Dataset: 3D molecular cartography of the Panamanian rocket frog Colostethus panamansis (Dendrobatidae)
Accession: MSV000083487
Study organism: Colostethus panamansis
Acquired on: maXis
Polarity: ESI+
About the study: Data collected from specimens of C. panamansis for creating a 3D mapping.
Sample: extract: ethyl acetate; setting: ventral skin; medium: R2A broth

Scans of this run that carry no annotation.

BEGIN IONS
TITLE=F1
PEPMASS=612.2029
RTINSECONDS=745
149.042 8
167.055 18
177.110 11
221.083 8
225.039 8
233.171 7
239.095 52
240.098 10
241.097 11
266.998 13
268.974 11
281.052 15
285.010 34
286.020 7
299.063 55
300.070 9
301.056 9
303.019 11
337.099 8
344.976 7
355.070 100
356.071 37
357.066 25
359.030 9
418.995 10
420.000 12
517.286 9
609.422 9
END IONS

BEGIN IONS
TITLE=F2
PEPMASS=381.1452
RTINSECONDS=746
121.102 12
126.090 20
136.077 10
163.041 10
163.099 11
165.058 13
176.151 11
181.090 17
182.117 12
195.066 11
206.112 29
209.077 11
225.159 13
234.111 66
236.102 13
236.126 15
263.146 22
271.200 13
273.153 9
279.170 21
291.168 100
292.174 28
307.210 10
336.232 79
337.138 11
337.227 49
362.202 11
379.234 10
END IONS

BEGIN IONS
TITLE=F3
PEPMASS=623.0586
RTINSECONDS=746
167.950 6
227.963 6
274.926 6
290.927 8
291.939 15
309.949 5
331.957 19
333.947 5
337.108 7
351.963 7
352.033 6
353.948 6
393.972 25
411.961 6
413.981 16
415.972 16
416.975 6
433.980 5
455.992 17
457.976 10
475.992 27
477.988 53
540.005 100
541.008 15
558.011 32
559.024 10
602.032 7
621.443 12
END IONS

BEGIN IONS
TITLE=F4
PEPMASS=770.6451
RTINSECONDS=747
245.226 5
250.252 7
262.252 100
263.255 22
264.259 4
280.265 15
328.321 8
560.544 6
572.539 17
573.541 7
574.551 4
575.560 4
590.554 19
591.551 12
752.607 7
767.522 3
END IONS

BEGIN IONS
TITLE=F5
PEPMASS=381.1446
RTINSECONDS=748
113.073 16
123.119 15
126.091 27
157.135 18
165.086 17
170.117 15
178.083 15
180.100 29
198.078 13
204.104 12
206.120 23
208.120 12
225.156 38
231.150 13
234.113 42
235.143 12
236.128 39
253.149 15
261.110 16
263.135 16
291.130 16
291.170 78
306.283 12
309.248 15
322.211 15
336.230 100
337.235 19
378.307 15
END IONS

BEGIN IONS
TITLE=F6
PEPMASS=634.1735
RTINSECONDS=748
223.063 47
224.067 34
225.058 50
227.039 29
239.091 15
268.998 16
285.008 20
286.008 26
287.011 33
288.007 19
289.004 18
299.061 41
300.063 44
301.062 79
302.063 30
303.015 19
303.060 18
355.072 36
356.071 77
357.070 100
358.068 85
359.065 44
360.024 22
361.022 33
362.027 25
373.096 23
375.080 16
631.418 18
END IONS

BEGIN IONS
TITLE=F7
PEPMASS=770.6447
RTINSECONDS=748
233.231 4
245.225 8
250.254 11
262.216 3
262.252 100
263.255 13
264.259 5
280.263 10
328.322 8
560.534 5
561.539 5
572.540 22
573.543 8
574.553 5
575.556 6
590.547 16
591.547 4
752.599 5
753.622 4
767.528 3
END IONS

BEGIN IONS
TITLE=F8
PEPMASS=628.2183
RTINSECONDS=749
149.043 7
167.054 9
223.063 69
224.063 13
225.041 51
226.045 7
266.995 8
268.982 9
281.053 13
285.009 52
286.008 14
287.007 11
299.061 73
300.061 16
301.063 9
303.020 26
304.021 7
341.017 11
355.070 100
356.071 39
357.068 26
359.030 30
360.028 13
361.025 8
371.100 18
372.102 7
373.087 16
429.088 7
END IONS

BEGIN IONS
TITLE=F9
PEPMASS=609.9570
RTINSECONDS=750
115.076 24
117.091 58
175.130 40
176.133 22
233.172 29
234.184 17
239.091 23
255.151 15
273.168 17
276.175 18
291.216 42
299.059 38
313.204 21
331.218 28
337.100 30
338.110 16
355.069 100
356.066 31
357.081 24
389.258 49
390.259 21
447.288 22
487.390 16
505.333 26
545.367 16
564.370 22
593.327 27
607.396 22
END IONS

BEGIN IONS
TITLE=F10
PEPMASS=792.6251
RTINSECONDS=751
109.102 47
126.100 59
169.102 45
207.101 57
221.123 42
250.993 48
259.148 45
262.248 58
263.253 57
287.147 62
311.092 46
316.198 50
329.145 42
337.100 63
376.325 50
377.326 45
385.268 42
421.114 49
482.304 100
590.540 44
608.565 72
610.576 53
611.435 47
612.550 71
627.547 43
733.463 42
790.508 46
790.579 60
END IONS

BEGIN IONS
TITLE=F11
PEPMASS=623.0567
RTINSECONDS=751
97.072 6
186.965 8
191.959 6
269.935 9
287.946 7
289.947 12
290.931 8
331.954 10
337.104 7
351.959 11
393.972 25
411.984 7
413.977 10
415.973 11
455.988 20
457.982 10
475.994 23
476.988 6
477.989 47
496.000 7
520.000 6
540.009 100
541.007 18
558.017 29
559.038 7
559.526 9
619.383 7
621.412 8
END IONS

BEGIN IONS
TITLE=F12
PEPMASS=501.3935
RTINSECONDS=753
111.079 49
124.049 55
124.079 50
147.101 83
176.071 49
179.068 53
194.099 54
203.178 76
211.025 100
212.028 60
213.019 76
217.106 59
223.095 67
227.021 53
230.008 53
231.124 54
235.101 55
237.109 97
273.072 59
283.262 94
381.276 49
399.225 95
415.310 49
437.202 60
498.336 56
498.452 52
499.296 68
499.357 95
END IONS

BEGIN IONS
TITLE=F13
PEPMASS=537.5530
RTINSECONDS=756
281.294 19
282.279 100
283.284 32
299.304 26
300.312 4
309.281 4
461.275 7
END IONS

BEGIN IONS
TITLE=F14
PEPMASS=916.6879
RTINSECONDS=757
133.085 7
177.109 4
309.279 100
310.281 16
335.294 4
353.310 5
792.602 5
899.632 3
END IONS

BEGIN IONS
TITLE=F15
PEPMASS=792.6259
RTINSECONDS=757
789.532 100
790.534 78
END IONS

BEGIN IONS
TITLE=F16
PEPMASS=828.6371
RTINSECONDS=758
133.083 6
177.107 3
291.272 4
309.278 100
310.282 20
811.572 3
END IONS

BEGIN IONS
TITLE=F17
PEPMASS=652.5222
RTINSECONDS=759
193.085 4
309.278 100
310.282 24
337.104 65
337.241 3
338.108 16
351.050 4
650.420 4
END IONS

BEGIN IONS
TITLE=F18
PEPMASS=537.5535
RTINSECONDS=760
281.293 21
282.279 100
283.277 22
299.305 22
337.109 3
461.277 7
END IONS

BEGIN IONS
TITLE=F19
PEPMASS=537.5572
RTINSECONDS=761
281.294 17
282.278 100
283.282 29
299.308 15
300.314 4
END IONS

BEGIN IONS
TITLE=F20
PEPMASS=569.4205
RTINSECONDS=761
97.079 63
137.060 55
149.134 55
165.092 50
166.086 63
193.190 53
217.102 47
223.099 57
245.124 51
251.166 57
266.168 53
271.147 50
283.282 80
285.034 49
311.323 57
313.172 52
317.173 54
323.151 55
331.242 52
351.212 57
439.221 48
478.205 100
507.270 70
507.366 47
511.068 48
551.375 51
567.217 77
567.465 86
END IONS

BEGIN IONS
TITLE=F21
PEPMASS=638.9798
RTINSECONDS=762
117.082 30
175.131 91
176.141 28
181.083 33
186.124 34
216.165 27
221.130 33
233.175 100
281.139 40
291.211 71
292.220 41
301.159 28
325.157 41
331.206 33
337.108 32
338.106 32
357.186 28
372.242 39
389.222 27
398.971 26
447.288 47
477.315 38
541.391 29
545.374 39
577.411 28
637.139 37
637.336 46
637.426 69
END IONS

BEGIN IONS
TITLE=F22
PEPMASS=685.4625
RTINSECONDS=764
111.081 44
133.087 42
153.123 37
163.111 44
167.105 39
177.984 39
224.062 39
236.098 35
237.115 37
260.144 45
283.961 45
291.307 37
316.302 38
323.163 52
351.177 44
353.155 39
356.246 38
359.014 39
362.251 39
365.048 42
481.225 38
495.270 100
496.262 81
546.250 41
552.330 82
610.391 43
625.265 55
631.421 37
END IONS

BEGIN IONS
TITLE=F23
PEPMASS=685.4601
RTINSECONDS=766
136.999 51
140.068 45
191.086 42
191.174 38
241.111 40
265.267 43
297.133 52
297.156 38
299.063 60
303.202 44
337.122 40
365.166 41
367.138 39
407.245 43
411.169 46
429.084 43
471.242 44
496.263 100
497.269 96
546.338 44
551.331 45
552.338 69
609.425 47
610.394 59
665.461 63
682.243 44
683.410 38
683.499 40
END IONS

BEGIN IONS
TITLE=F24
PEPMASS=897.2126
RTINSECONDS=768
115.111 76
117.090 23
159.136 15
173.154 100
174.158 16
175.132 14
185.135 38
186.130 9
214.155 25
231.196 91
232.196 15
233.174 51
243.176 22
289.239 30
307.249 9
311.218 13
319.252 10
347.280 12
366.294 12
372.242 12
387.260 9
424.331 21
427.310 18
487.328 10
498.394 9
875.246 9
893.562 9
893.595 18
END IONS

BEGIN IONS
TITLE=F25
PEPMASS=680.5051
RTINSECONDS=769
138.181 5
337.105 35
338.118 4
363.233 4
365.136 74
366.139 18
367.138 6
439.201 25
440.197 5
495.263 91
496.269 31
497.276 8
551.327 100
552.331 28
553.330 8
553.368 6
607.292 4
607.392 93
608.391 18
609.405 8
610.395 4
631.399 4
663.457 33
664.442 8
665.443 4
677.419 7
677.468 5
678.454 17
END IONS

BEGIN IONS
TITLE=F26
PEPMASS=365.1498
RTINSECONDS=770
105.035 61
121.066 47
135.081 47
147.097 70
173.022 62
182.102 43
193.089 44
195.102 58
240.150 46
243.097 43
263.161 53
277.186 46
321.175 100
347.210 61
363.180 48
END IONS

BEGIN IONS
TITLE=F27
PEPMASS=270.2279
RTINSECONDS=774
105.033 6
105.066 3
124.116 3
126.087 7
140.107 9
150.096 5
167.117 4
168.103 33
169.086 8
179.119 4
207.148 23
225.158 100
226.141 14
230.139 4
END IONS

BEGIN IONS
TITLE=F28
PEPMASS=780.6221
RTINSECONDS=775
99.081 9
101.071 12
115.077 22
115.108 18
117.090 22
173.153 100
174.152 12
175.130 28
214.155 11
231.196 28
233.176 32
234.178 12
249.207 10
289.233 11
309.274 12
337.105 11
347.273 10
355.067 17
371.237 17
373.097 17
429.281 11
430.080 11
463.371 9
487.339 11
777.531 18
778.382 11
778.531 16
778.581 17
END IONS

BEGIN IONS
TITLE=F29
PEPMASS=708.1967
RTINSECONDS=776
167.053 25
223.060 35
224.067 57
225.041 40
226.055 33
227.037 39
285.008 62
286.011 27
287.007 34
299.060 45
300.061 41
301.059 79
302.054 27
355.069 65
356.071 59
357.071 100
358.066 78
359.027 56
360.035 35
361.028 80
362.024 33
365.136 63
366.138 31
429.094 32
430.086 27
431.091 41
432.082 33
551.331 29
END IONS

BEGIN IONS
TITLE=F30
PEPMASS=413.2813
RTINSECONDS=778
111.082 13
125.088 9
133.101 10
141.104 9
163.080 9
169.128 7
171.007 10
189.015 60
194.162 7
213.012 8
214.072 9
255.120 13
269.164 12
273.056 7
291.161 9
297.174 13
301.139 100
302.147 14
309.316 8
319.150 17
322.185 10
355.131 7
356.139 10
396.198 7
410.384 8
411.191 19
411.305 15
411.352 9
END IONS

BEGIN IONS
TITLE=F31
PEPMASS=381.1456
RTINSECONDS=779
95.078 11
115.074 12
119.073 10
121.090 12
126.091 22
157.134 15
159.118 10
164.082 10
178.088 16
180.099 16
189.128 11
209.073 10
225.158 20
234.063 10
234.108 32
237.106 12
250.140 11
252.035 9
263.137 14
263.178 24
267.115 10
279.171 22
281.184 12
291.171 80
292.178 19
336.232 100
337.228 23
379.232 9
END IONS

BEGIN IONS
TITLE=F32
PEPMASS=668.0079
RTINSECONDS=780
117.089 81
118.085 16
175.134 62
176.136 19
177.099 22
186.123 28
233.171 100
234.173 21
244.163 28
253.102 17
283.267 19
311.205 19
323.148 22
327.138 25
332.209 23
337.091 26
351.139 18
367.317 18
372.239 18
389.256 31
505.324 19
541.400 18
610.463 17
652.632 18
665.379 17
665.460 26
665.507 28
666.433 26
END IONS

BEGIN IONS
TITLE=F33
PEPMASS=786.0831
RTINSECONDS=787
115.110 21
157.123 16
173.153 100
175.132 12
185.135 37
214.155 54
215.168 13
231.195 88
233.171 30
243.171 15
253.141 12
273.175 12
289.244 15
337.106 11
347.295 13
369.256 14
429.274 24
485.342 11
487.327 20
503.302 16
543.391 11
604.414 19
669.544 16
719.316 12
783.074 30
783.566 27
784.068 15
784.123 26
END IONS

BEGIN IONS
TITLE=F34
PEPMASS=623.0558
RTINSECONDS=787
201.111 12
202.983 10
204.976 11
211.096 20
267.945 12
269.937 18
289.948 14
290.938 11
292.936 9
309.178 11
329.958 10
337.103 11
352.943 11
353.052 9
393.972 32
411.980 11
413.969 14
414.966 9
415.974 12
455.986 36
475.993 13
476.999 11
477.992 61
540.005 100
558.015 47
619.504 10
620.900 10
621.508 11
END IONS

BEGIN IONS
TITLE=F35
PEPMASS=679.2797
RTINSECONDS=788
137.060 4
178.097 5
205.194 4
259.129 5
269.250 5
283.127 4
288.159 5
297.095 4
311.103 4
337.104 43
338.115 15
365.138 100
365.200 4
366.140 21
367.134 7
385.280 4
395.435 4
495.264 18
496.273 6
551.333 13
552.323 10
607.391 12
608.404 6
645.443 6
663.458 8
664.459 6
677.382 4
677.442 9
END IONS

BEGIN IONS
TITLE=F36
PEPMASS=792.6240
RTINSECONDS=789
109.105 62
123.083 90
175.150 74
211.098 96
232.155 66
235.103 59
249.072 61
261.222 77
268.222 55
279.233 61
280.262 55
284.269 57
309.272 100
310.090 55
313.248 56
315.237 58
335.163 51
337.108 68
365.123 84
401.239 87
402.225 53
507.347 60
591.298 58
620.931 64
689.432 54
789.565 50
790.315 67
790.678 60
END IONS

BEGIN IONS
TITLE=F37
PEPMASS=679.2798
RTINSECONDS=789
117.092 4
157.103 5
169.082 7
179.063 5
232.154 5
253.114 5
275.122 5
309.279 6
321.233 6
335.151 5
337.104 40
338.108 13
348.185 5
365.135 100
366.144 16
367.131 7
445.388 6
495.267 20
503.297 4
551.323 21
551.387 4
607.384 10
608.401 7
663.439 15
677.395 6
677.419 9
677.470 5
677.503 11
END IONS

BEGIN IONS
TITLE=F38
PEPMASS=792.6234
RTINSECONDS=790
173.156 100
193.124 86
221.082 66
224.073 71
237.075 65
249.157 83
255.027 62
263.104 66
279.159 62
295.156 82
299.183 86
308.184 74
309.278 63
313.200 74
313.283 66
323.292 74
336.228 67
357.335 74
406.380 90
448.271 71
488.389 68
618.500 74
674.436 67
694.526 70
736.486 68
757.272 68
771.003 62
790.580 80
END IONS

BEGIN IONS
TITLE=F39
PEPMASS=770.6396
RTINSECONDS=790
113.134 5
121.098 6
122.101 5
203.179 5
233.169 5
233.228 12
246.228 6
250.252 10
262.252 100
263.258 21
280.270 23
281.266 6
287.102 5
310.307 5
328.325 10
329.326 5
560.534 10
561.552 7
572.536 17
573.548 5
574.563 8
575.566 6
590.539 19
591.543 5
592.542 6
744.040 5
752.603 13
768.680 6
END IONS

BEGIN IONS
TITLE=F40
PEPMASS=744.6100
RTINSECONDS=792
115.114 8
117.095 13
133.085 100
135.085 9
153.049 8
171.066 9
173.153 9
175.136 8
177.111 49
178.112 12
193.109 7
221.137 14
235.189 8
263.091 8
265.155 13
269.283 8
313.309 41
323.300 10
327.204 7
357.339 7
393.245 8
401.366 10
489.363 8
503.316 10
531.868 8
689.513 8
727.554 48
728.562 15
END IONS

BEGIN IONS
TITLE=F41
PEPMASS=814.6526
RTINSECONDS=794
95.083 6
97.104 11
109.098 20
111.114 16
117.091 13
125.136 7
133.085 100
153.160 5
175.098 6
177.113 47
178.114 9
221.138 17
239.150 5
258.161 5
265.168 8
277.284 8
295.295 12
339.317 21
340.341 5
383.351 11
489.406 5
547.331 7
591.590 5
749.514 6
750.536 5
797.597 22
798.606 15
799.602 10
END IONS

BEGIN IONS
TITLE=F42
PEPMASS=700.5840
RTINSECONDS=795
127.147 11
133.085 100
134.089 8
175.130 7
177.112 86
221.138 24
222.133 6
225.044 6
225.255 21
265.161 10
269.284 17
270.278 5
313.305 21
327.211 6
353.220 6
357.346 6
358.338 12
397.247 7
430.304 6
459.275 11
460.277 8
633.435 19
643.468 8
670.968 12
683.531 44
684.533 13
698.426 8
698.516 6
END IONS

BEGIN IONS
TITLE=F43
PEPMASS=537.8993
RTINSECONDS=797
95.088 15
102.069 16
133.086 100
134.088 16
144.077 43
155.093 16
175.093 20
177.113 78
178.111 19
188.100 17
221.137 26
249.106 20
254.142 24
282.279 58
283.174 27
299.301 18
313.319 18
333.182 42
377.209 23
381.293 16
413.285 17
419.221 29
421.242 35
469.364 18
525.298 32
END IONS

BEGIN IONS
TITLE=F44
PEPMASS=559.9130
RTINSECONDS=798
133.085 100
144.074 23
155.184 13
166.090 17
177.113 79
188.104 28
195.120 13
221.139 20
283.176 27
289.160 13
331.174 11
333.189 31
377.217 26
419.219 21
421.239 16
422.237 16
455.332 11
471.334 11
515.372 11
531.358 16
556.429 30
557.435 30
END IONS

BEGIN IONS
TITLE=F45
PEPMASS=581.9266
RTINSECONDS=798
124.086 10
133.086 100
144.081 26
155.098 18
166.089 20
177.112 66
188.103 22
210.112 19
221.139 28
222.134 9
239.145 14
283.177 18
333.184 19
334.190 12
377.213 39
421.259 11
486.343 12
543.391 10
553.363 25
553.864 16
554.376 10
569.313 14
END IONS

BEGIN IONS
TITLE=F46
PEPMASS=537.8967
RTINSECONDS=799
102.069 14
111.045 20
115.053 14
133.086 63
144.079 14
166.086 22
177.113 100
221.138 67
240.145 14
267.117 20
282.282 57
299.304 34
310.189 14
319.304 14
333.185 59
375.203 16
377.209 22
415.267 18
421.268 14
441.355 13
442.362 14
443.298 25
471.326 15
509.843 14
525.292 29
535.248 14
535.317 14
535.398 16
END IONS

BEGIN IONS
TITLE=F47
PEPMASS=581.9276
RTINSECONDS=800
132.073 9
133.086 100
133.136 14
142.975 8
166.087 25
175.098 12
175.135 8
177.091 10
177.114 40
188.105 9
221.138 10
238.110 9
239.146 8
265.163 13
267.116 8
282.284 14
283.169 15
284.175 9
289.170 9
305.173 10
313.308 13
463.246 8
471.358 8
543.383 10
553.365 10
560.393 8
569.307 11
579.664 8
END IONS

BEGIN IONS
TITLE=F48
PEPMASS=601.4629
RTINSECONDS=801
102.071 7
133.084 51
155.103 8
164.107 7
166.091 11
175.094 8
177.112 40
221.144 12
239.162 12
269.104 7
283.181 15
287.147 8
313.306 7
333.186 9
375.197 8
377.216 10
385.262 8
427.304 7
435.216 9
508.275 9
525.296 10
543.403 7
575.389 7
597.898 11
598.385 10
599.399 7
599.448 100
599.553 11
END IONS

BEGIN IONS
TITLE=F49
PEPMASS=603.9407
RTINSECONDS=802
102.066 27
133.086 76
165.095 18
166.088 22
177.113 100
188.100 21
195.110 15
199.121 16
221.133 21
283.179 33
289.162 18
311.302 17
333.192 20
337.099 14
344.257 14
376.207 18
377.208 19
378.213 22
413.273 20
421.247 14
441.335 15
485.339 21
501.347 14
547.196 17
569.315 18
600.464 20
601.469 25
601.519 46
END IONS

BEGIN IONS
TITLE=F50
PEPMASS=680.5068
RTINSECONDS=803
177.111 5
337.102 7
365.135 18
366.137 5
383.139 4
439.202 25
440.208 10
495.262 96
496.268 26
497.281 3
551.325 100
552.330 31
553.335 9
607.390 85
608.393 21
609.396 8
615.417 6
616.415 4
650.418 5
650.924 4
663.450 54
664.452 21
665.452 6
END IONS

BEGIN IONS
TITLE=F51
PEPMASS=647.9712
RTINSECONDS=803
131.072 11
133.085 28
155.101 8
166.089 10
177.111 55
188.101 22
197.112 8
210.113 9
221.139 10
239.149 15
283.170 15
287.150 8
309.184 8
309.287 10
310.276 8
311.284 9
327.200 13
333.183 11
337.106 100
371.243 8
377.213 13
421.230 11
421.254 12
611.327 9
619.402 8
646.453 13
END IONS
